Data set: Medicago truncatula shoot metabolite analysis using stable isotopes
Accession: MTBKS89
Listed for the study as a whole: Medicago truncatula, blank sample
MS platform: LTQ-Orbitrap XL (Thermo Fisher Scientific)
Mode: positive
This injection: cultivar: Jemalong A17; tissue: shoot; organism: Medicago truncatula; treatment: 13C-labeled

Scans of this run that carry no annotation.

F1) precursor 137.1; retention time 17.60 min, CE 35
mass  intensity
81.1  38
90.0  999
91.1  37
95.0  57
118.9  39
120.1  63

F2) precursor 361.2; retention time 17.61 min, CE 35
mass  intensity
220.1  82
238.0  656
251.3  37
256.1  179
291.9  52
309.0  122
310.0  892
318.2  44
319.3  58
327.0  209
328.0  999
345.1  266
345.9  641

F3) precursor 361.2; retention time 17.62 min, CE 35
mass  intensity
237.1  344
238.2  456
239.1  206
255.1  113
256.0  183
308.3  79
309.0  541
309.9  798
311.1  331
317.0  78
319.3  113
326.9  875
328.0  999
329.0  329
344.3  150
345.0  605
346.0  692
347.0  262

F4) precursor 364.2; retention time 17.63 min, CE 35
mass  intensity
185.1  53
221.2  67
238.3  132
239.2  539
251.3  56
256.1  45
257.0  174
293.1  53
310.5  306
311.1  730
318.7  83
319.3  116
320.2  96
328.2  273
329.0  999
345.5  79
346.2  223
346.9  698

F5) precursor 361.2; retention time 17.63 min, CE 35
mass  intensity
203.1  37
219.1  102
237.1  657
254.5  84
255.1  173
291.1  40
299.2  30
308.2  63
308.9  963
316.1  32
317.3  52
326.1  160
326.9  999
343.8  71
344.8  879

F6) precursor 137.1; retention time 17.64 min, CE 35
mass  intensity
81.1  38
90.0  999
91.0  44
95.0  48
118.9  39
120.0  65
125.2  31

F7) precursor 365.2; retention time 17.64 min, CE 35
mass  intensity
180.2  52
185.2  72
186.2  46
222.1  54
239.3  99
240.2  474
257.3  58
258.2  130
311.5  203
312.2  605
319.2  93
320.3  422
321.2  234
328.8  102
329.9  999
346.6  121
347.2  262
348.0  547

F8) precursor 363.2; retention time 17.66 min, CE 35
mass  intensity
237.1  401
238.1  529
239.1  207
255.0  155
256.1  210
309.0  790
310.0  774
311.1  237
317.2  115
319.2  139
326.4  166
327.0  906
328.0  999
329.0  304
344.2  272
345.0  701
345.9  737
347.0  176

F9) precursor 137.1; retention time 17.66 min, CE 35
mass  intensity
81.1  33
90.0  999
91.0  43
95.0  53
116.2  31
119.1  36
120.1  75
125.1  34

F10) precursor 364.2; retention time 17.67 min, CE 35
mass  intensity
220.5  33
221.2  58
239.1  501
251.3  54
257.0  212
293.2  34
301.3  31
310.4  147
311.0  585
318.2  30
319.3  142
320.4  115
328.8  999
346.2  299
346.9  651
355.1  68

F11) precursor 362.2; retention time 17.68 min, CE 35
mass  intensity
160.1  57
219.1  47
236.6  73
237.2  508
254.6  86
255.2  128
291.1  47
308.5  236
309.1  526
316.0  60
317.2  86
321.1  34
326.3  143
326.9  999
343.6  118
344.3  249
345.0  685
353.5  60

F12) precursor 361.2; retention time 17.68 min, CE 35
mass  intensity
160.1  74
218.2  104
236.0  593
254.1  156
290.3  59
307.4  222
308.1  609
315.0  108
316.3  99
317.3  70
325.2  109
325.9  917
329.1  89
338.1  60
342.2  73
343.3  999
344.1  714
352.0  140

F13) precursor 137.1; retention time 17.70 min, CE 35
mass  intensity
81.0  58
89.0  303
90.0  999
91.1  124
95.0  46
116.2  47
117.2  31
118.1  36
119.0  99
120.1  81
124.6  53
125.8  42

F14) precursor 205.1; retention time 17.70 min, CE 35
mass  intensity
188.0  999

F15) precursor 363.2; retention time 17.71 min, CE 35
mass  intensity
139.0  41
160.2  63
220.1  62
238.2  425
251.2  88
256.0  170
309.3  138
310.2  521
317.1  79
318.3  101
319.2  49
327.1  141
327.9  999
331.1  61
345.2  391
346.1  841
347.4  42
353.9  152

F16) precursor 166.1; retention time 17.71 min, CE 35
mass  intensity
120.1  999
124.0  78
125.1  36
145.3  38
148.0  45
149.1  61
154.5  31

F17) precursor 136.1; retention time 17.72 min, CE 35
mass  intensity
89.0  999
90.0  391
91.1  31
115.3  67
118.1  117
119.1  242
124.3  75
126.8  41

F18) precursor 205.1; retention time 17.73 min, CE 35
mass  intensity
188.1  999
189.1  68

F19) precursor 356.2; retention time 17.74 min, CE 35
mass  intensity
339.5  153
340.3  999

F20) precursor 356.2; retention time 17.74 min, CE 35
mass  intensity
339.2  999

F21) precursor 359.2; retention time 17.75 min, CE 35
mass  intensity
340.4  269
341.3  999
359.3  118

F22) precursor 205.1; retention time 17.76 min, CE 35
mass  intensity
188.1  999
189.1  89

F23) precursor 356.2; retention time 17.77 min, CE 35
mass  intensity
339.5  80
340.3  999

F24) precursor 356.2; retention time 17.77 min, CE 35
mass  intensity
339.2  999

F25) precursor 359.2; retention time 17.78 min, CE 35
mass  intensity
340.5  258
341.3  999
359.2  112

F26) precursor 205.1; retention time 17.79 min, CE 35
mass  intensity
188.1  999
189.1  90

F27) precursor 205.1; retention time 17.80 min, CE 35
mass  intensity
188.3  46
189.1  999

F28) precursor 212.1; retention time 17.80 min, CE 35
mass  intensity
197.1  999

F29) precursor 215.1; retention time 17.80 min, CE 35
mass  intensity
198.1  999

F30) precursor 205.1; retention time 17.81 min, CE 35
mass  intensity
188.1  999
189.1  92
